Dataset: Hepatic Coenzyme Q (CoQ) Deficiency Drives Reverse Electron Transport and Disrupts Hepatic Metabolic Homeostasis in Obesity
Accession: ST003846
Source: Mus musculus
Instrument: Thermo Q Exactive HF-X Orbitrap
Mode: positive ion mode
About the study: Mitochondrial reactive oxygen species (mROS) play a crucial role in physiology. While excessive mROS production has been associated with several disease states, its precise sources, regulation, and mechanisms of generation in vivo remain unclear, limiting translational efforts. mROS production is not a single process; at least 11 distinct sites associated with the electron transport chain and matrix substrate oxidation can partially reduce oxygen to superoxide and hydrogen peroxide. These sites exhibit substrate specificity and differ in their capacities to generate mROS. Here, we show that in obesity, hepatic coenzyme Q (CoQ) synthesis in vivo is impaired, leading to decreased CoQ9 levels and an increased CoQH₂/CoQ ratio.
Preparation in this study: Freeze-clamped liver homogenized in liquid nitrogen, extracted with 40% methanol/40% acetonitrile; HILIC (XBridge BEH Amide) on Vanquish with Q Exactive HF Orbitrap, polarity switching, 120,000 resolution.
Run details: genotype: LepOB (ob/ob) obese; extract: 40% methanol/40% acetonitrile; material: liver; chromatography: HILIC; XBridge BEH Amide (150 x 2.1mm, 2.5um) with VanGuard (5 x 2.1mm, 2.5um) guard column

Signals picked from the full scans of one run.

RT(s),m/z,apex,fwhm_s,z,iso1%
701,189.053,1.7e4,149,-,-
703,294.000,1.6e4,103,-,-
704,274.013,3.6e4,109,-,-
706,195.073,1.6e4,40,-,-
710,204.154,2.2e4,39,-,-
710,154.134,1.4e4,202,-,-
715,178.142,1.6e4,310,-,-
716,213.153,1.7e4,162,-,-
717,157.084,2.4e4,158,-,-
717,364.001,1.5e4,19,-,-
719,129.052,4.8e4,160,-,-
722,227.116,1.9e4,11,-,-
722,321.131,1.7e4,139,-,-
722,360.128,1.5e4,30,-,-
722,235.061,1.5e4,38,-,-
723,272.018,9.4e4,110,1,13
723,326.935,3.2e4,163,-,-
723,375.224,2.3e4,7,-,-
723,293.103,1.9e4,121,-,-
725,212.936,1.7e4,144,-,-
732,268.893,6.8e4,307,-,-
732,218.896,1.4e4,80,-,-
736,179.035,2.1e4,19,-,-
736,416.868,2.0e4,100,-,-
738,144.063,2.6e4,140,-,-
738,346.233,1.6e4,178,-,-
739,180.150,1.6e4,332,-,-
745,279.686,3.5e4,24,-,-
748,196.181,1.6e4,174,-,-
748,223.116,1.4e4,34,-,-
749,302.869,1.5e4,112,-,-
749,186.996,1.4e4,41,-,-
752,111.075,2.8e4,83,-,-
752,139.972,1.6e4,62,-,-
754,484.277,4.4e4,11,-,-
754,296.957,3.0e4,33,-,-
754,362.929,2.9e4,36,-,-
754,145.015,2.4e4,11,-,-
754,211.192,1.8e4,162,-,-
754,159.970,1.7e4,89,-,-
754,174.124,1.6e4,9,-,-
754,426.883,1.6e4,39,-,-
754,141.139,1.4e4,58,-,-
755,189.135,5.2e4,33,-,-
755,255.981,1.9e4,31,-,-
755,195.073,1.7e4,75,-,-
755,280.926,1.5e4,30,-,-
757,284.207,1.5e4,57,-,-
757,195.018,1.5e4,43,-,-
758,155.079,7.2e4,17,-,-
760,244.932,9.8e4,319,-,-
760,181.982,1.8e4,41,-,-
760,176.983,1.5e4,67,-,-
760,175.985,1.5e4,96,-,-
760,214.954,1.5e4,23,-,-
761,310.904,5.5e4,161,-,-
761,286.943,5.0e4,294,-,-
761,320.918,3.2e4,56,-,-
761,70.066,3.0e4,26,-,-
763,262.982,1.7e5,87,1,8
763,157.074,2.6e4,88,-,-
763,338.968,2.1e4,32,-,-
763,358.201,1.6e4,79,-,-
764,199.001,6.4e4,131,-,-
764,368.946,2.2e4,71,-,-
764,402.921,1.7e4,84,-,-
764,140.032,1.7e4,100,-,-
766,145.014,3.3e4,90,-,-
766,156.981,3.1e4,139,-,-
766,200.997,2.4e4,137,-,-
766,297.991,1.8e4,38,-,-
766,120.983,1.7e4,66,-,-
766,153.074,1.4e4,170,-,-
767,188.140,4.0e4,18,-,-
767,138.055,1.4e4,20,-,-
769,302.974,5.2e4,89,-,-
769,176.116,3.9e4,14,-,-
769,130.098,3.1e4,15,-,-
769,344.985,2.6e4,30,-,-
769,115.123,2.2e4,70,-,-
769,263.911,1.9e4,55,-,-
769,279.942,1.8e4,64,-,-
769,183.025,1.5e4,62,-,-
769,410.851,1.4e4,44,-,-
770,158.093,2.6e4,15,-,-
770,93.045,2.0e4,110,-,-
770,156.962,1.9e4,92,-,-
770,378.960,1.7e4,36,-,-
770,157.109,1.4e4,20,-,-
770,298.936,1.4e4,9,-,-
772,113.108,8.1e4,708,-,-
772,170.093,6.7e4,105,-,-
772,111.056,2.6e4,164,-,-
772,95.061,2.2e4,144,-,-
772,226.180,1.5e4,25,-,-
774,188.092,1.5e4,188,-,-
775,108.056,2.1e4,48,-,-
775,114.070,1.4e4,77,-,-
776,164.921,3.1e4,7,-,-
776,260.172,1.4e4,12,-,-
